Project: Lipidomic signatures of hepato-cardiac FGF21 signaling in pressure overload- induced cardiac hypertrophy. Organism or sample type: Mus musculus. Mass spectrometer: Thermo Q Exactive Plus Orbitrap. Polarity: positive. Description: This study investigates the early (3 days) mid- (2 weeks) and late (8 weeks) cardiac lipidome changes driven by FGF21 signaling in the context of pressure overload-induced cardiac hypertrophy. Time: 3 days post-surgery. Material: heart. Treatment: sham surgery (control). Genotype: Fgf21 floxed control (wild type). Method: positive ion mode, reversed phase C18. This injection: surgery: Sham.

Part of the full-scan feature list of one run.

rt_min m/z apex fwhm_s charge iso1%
17.03 1037.929 2.9e5 12 - -
17.03 1038.976 2.5e5 6 - -
17.03 1052.992 2.1e5 8 - -
17.06 1034.947 6.5e5 8 1 76
17.06 1062.977 3.8e5 10 1 67
17.06 666.687 8.8e4 134 - -
17.06 708.512 6.7e4 56 - -
17.09 1012.926 1.4e6 6 1 76
17.09 1054.974 4.4e5 9 1 78
17.09 1083.005 3.0e5 8 1 65
17.09 652.672 1.3e5 153 - -
17.09 1024.926 8.1e4 10 - -
17.09 428.337 7.5e4 122 - -
17.11 1002.942 1.6e6 6 1 67
17.11 1028.958 1.3e6 8 1 74
17.11 1030.972 1.2e6 8 1 64
17.11 976.927 1.1e6 6 1 66
17.11 1044.989 1.0e6 6 1 71
17.11 1056.989 9.0e5 8 1 70
17.11 1071.004 7.8e5 6 1 78
17.11 1018.973 6.3e5 6 1 69
17.11 965.851 3.2e5 6 - -
17.11 991.866 2.7e5 6 - -
17.11 1131.027 2.1e5 6 1 84
17.11 1157.042 1.9e5 8 1 100
17.11 1201.103 1.2e5 6 - -
17.11 1039.944 9.9e4 11 - -
17.11 1228.124 7.7e4 5 - -
17.11 625.644 7.6e4 120 - -
17.13 908.864 8.4e5 5 1 61
17.13 1020.928 3.4e5 10 1 72
17.13 950.912 2.8e5 5 - -
17.13 992.958 1.7e5 3 - -
17.13 1064.991 1.6e5 6 - -
17.13 1079.007 1.3e5 6 - -
17.15 994.914 6.5e5 9 1 76
17.16 1064.957 8.1e4 11 - -
17.17 860.843 2.3e5 6 1 63
17.17 886.859 1.1e5 4 1 66
17.17 902.890 8.1e4 3 - -
17.19 834.827 2.7e5 8 - -
17.21 922.880 1.6e5 7 1 55
17.22 970.917 1.2e6 4 1 72
17.22 974.912 6.1e5 6 1 71
17.22 948.896 5.1e5 4 1 71
17.22 960.933 5.0e5 6 1 61
17.22 1012.964 4.2e5 4 1 74
17.22 645.619 2.5e5 6 1 48
17.22 1055.011 2.4e5 4 - -
17.24 918.886 1.1e6 6 1 67
17.24 892.870 9.2e5 5 1 64
17.24 986.949 7.9e5 5 1 68
17.24 1014.978 5.6e5 5 1 63
17.24 619.603 5.1e5 6 - -
17.24 1028.995 4.7e5 5 1 67
17.24 1000.927 4.5e5 7 1 71
17.24 934.917 4.3e5 5 1 68
17.24 1002.979 2.6e5 6 1 76
17.24 991.943 1.6e5 10 - -
17.24 923.841 1.3e5 5 1 78
17.28 1020.932 4.9e5 4 1 73
17.28 1085.021 1.7e5 10 1 77
17.30 1014.943 7.4e5 6 - -
17.30 1040.958 2.1e5 5 1 80
17.30 1064.994 1.0e5 6 - -
17.31 1059.005 3.7e5 6 1 70
17.31 994.916 3.4e5 5 1 70
17.31 1159.059 8.5e4 5 - -
17.33 988.927 1.5e6 5 1 71
17.33 1030.975 5.6e5 5 1 71
17.33 1073.021 3.5e5 5 1 77
17.33 993.883 1.3e5 5 1 69
17.33 1048.963 7.3e4 5 - -
17.34 962.912 1.2e6 4 1 67
17.34 1015.946 5.4e5 7 - -
17.34 1004.959 4.9e5 4 1 64
17.34 1056.991 2.9e5 9 1 75
17.34 1047.005 2.7e5 4 1 82
17.34 936.896 2.0e5 6 1 70
17.34 1099.037 1.7e5 7 1 81
17.35 862.859 3.5e5 5 1 60
17.35 1022.946 2.0e5 7 1 75
17.35 978.944 8.1e4 4 - -
17.35 1065.998 8.1e4 5 - -
17.38 997.935 1.3e5 12 - -
17.38 888.875 9.5e4 5 - -
17.38 1038.978 7.5e4 8 - -
17.41 950.912 1.1e5 7 1 64
17.43 946.916 1.1e6 5 1 64
17.43 988.964 4.4e5 5 1 75
17.43 1016.994 3.0e5 5 1 66
17.43 998.948 2.6e5 4 1 66
17.43 1031.010 2.6e5 4 1 65
17.43 1002.942 2.2e5 6 1 75
17.43 673.650 2.1e5 4 - -
17.43 951.872 1.3e5 4 - -
17.43 1028.958 1.2e5 5 1 71
17.44 972.932 5.8e5 6 1 74
17.44 647.634 3.6e5 4 1 45
17.44 1014.980 2.6e5 6 1 71
17.44 976.927 2.1e5 5 1 64
17.44 1043.010 1.8e5 4 1 68
17.44 1057.026 1.4e5 5 1 71
17.46 920.901 7.1e5 5 1 63
17.46 962.948 2.9e5 5 1 72
17.49 1042.974 2.0e5 7 - -
17.52 1016.958 3.8e5 5 1 83
17.52 1059.006 1.6e5 5 1 92
17.52 1101.052 1.0e5 5 - -
17.52 1087.037 9.1e4 9 1 88
17.53 990.943 3.2e5 4 1 67
17.53 1043.977 1.5e5 7 - -
17.55 964.927 8.7e4 6 - -
17.56 890.890 6.7e5 5 1 62
17.58 1024.962 7.1e4 5 - -
17.61 1030.974 7.0e4 4 - -
17.62 974.948 2.6e5 6 1 70
17.62 1016.996 1.2e5 4 1 82
17.62 1045.025 6.9e4 3 - -
17.64 1000.964 1.6e5 4 1 67
17.65 948.932 2.1e5 4 1 74
17.65 990.980 1.2e5 4 - -
17.66 1277.166 3.8e5 4 1 97
17.68 500.322 8.4e4 123 - -
17.68 1238.208 6.9e4 3 - -
17.70 402.285 2.9e5 227 - -
17.70 1044.989 2.3e5 4 1 78
17.70 434.311 2.1e5 170 - -
17.70 344.243 2.1e5 189 - -
17.70 460.327 2.0e5 167 1 30
17.70 779.593 8.4e4 5 - -
17.70 419.283 8.1e4 122 - -
17.70 480.317 7.2e4 110 - -
17.70 562.395 7.0e4 22 - -
17.71 388.269 3.6e5 221 - -
17.71 1097.021 2.3e5 3 - -
17.71 416.300 2.2e5 186 - -
17.71 1071.005 1.6e5 6 1 95
17.71 400.269 1.6e5 155 - -
17.71 638.656 1.2e5 148 - -
17.71 786.700 9.4e4 134 - -
17.71 508.348 8.3e4 121 - -
17.71 676.672 8.2e4 122 - -
17.71 332.209 7.9e4 59 - -
17.71 476.285 7.8e4 116 - -
17.72 532.348 1.1e5 152 - -
17.72 1018.974 1.0e5 3 - -
17.73 1123.037 4.0e5 4 1 84
17.75 187.061 6.9e4 100 - -
17.76 475.289 6.9e4 108 - -
17.81 1002.979 1.0e5 4 - -
17.88 1073.021 1.0e5 4 1 71
17.90 1125.053 4.9e5 3 1 74
17.90 1099.037 2.3e5 5 1 83
17.90 1195.130 1.6e5 3 - -
17.91 1151.068 4.1e5 4 1 83
17.91 504.353 1.9e5 167 1 26
17.91 388.305 7.6e4 122 - -
17.91 452.321 7.3e4 119 - -
17.94 536.343 7.7e4 108 - -
17.98 678.479 8.4e4 127 - -
17.99 1291.182 2.7e5 3 1 99
18.03 562.403 7.2e4 108 - -
18.05 1127.068 2.2e5 4 1 87
18.06 1153.084 3.6e5 4 1 90
18.07 1179.099 1.5e5 3 1 100
18.10 1399.313 2.5e5 3 1 90
18.20 422.269 7.8e4 68 - -
18.21 1181.115 1.8e5 3 1 87
18.21 1155.100 1.5e5 4 1 82
18.23 614.484 1.2e5 137 - -
18.24 369.428 2.1e5 228 - -
18.26 408.253 8.2e4 97 - -
18.27 269.247 6.8e4 123 - -
18.28 436.285 7.1e4 63 - -
18.30 250.143 8.2e4 129 - -
18.31 350.253 7.3e4 108 - -
18.33 722.527 2.9e5 151 - -
18.34 348.238 1.9e5 168 - -
18.34 160.086 7.7e4 98 - -
18.34 187.105 7.2e4 58 - -
18.40 570.458 1.7e5 184 - -
18.46 386.253 1.4e5 153 - -
18.46 444.332 1.1e5 139 - -
18.46 442.316 9.2e4 131 - -
18.47 432.332 9.4e4 138 - -
18.50 752.565 3.2e5 170 1 21
18.50 600.468 9.2e4 131 - -
18.50 308.185 7.5e4 126 - -
18.51 392.264 1.8e5 154 - -
18.51 548.379 1.1e5 136 - -
18.53 485.388 1.1e5 152 - -
18.53 544.385 7.2e4 112 - -
18.54 526.293 1.1e5 4 - -
18.54 236.164 7.6e4 132 - -
18.55 529.440 4.2e5 122 - -
18.55 766.581 2.3e5 153 - -
18.55 500.371 2.0e5 167 - -
18.55 546.400 1.8e5 184 1 28
18.55 167.107 8.7e4 137 - -
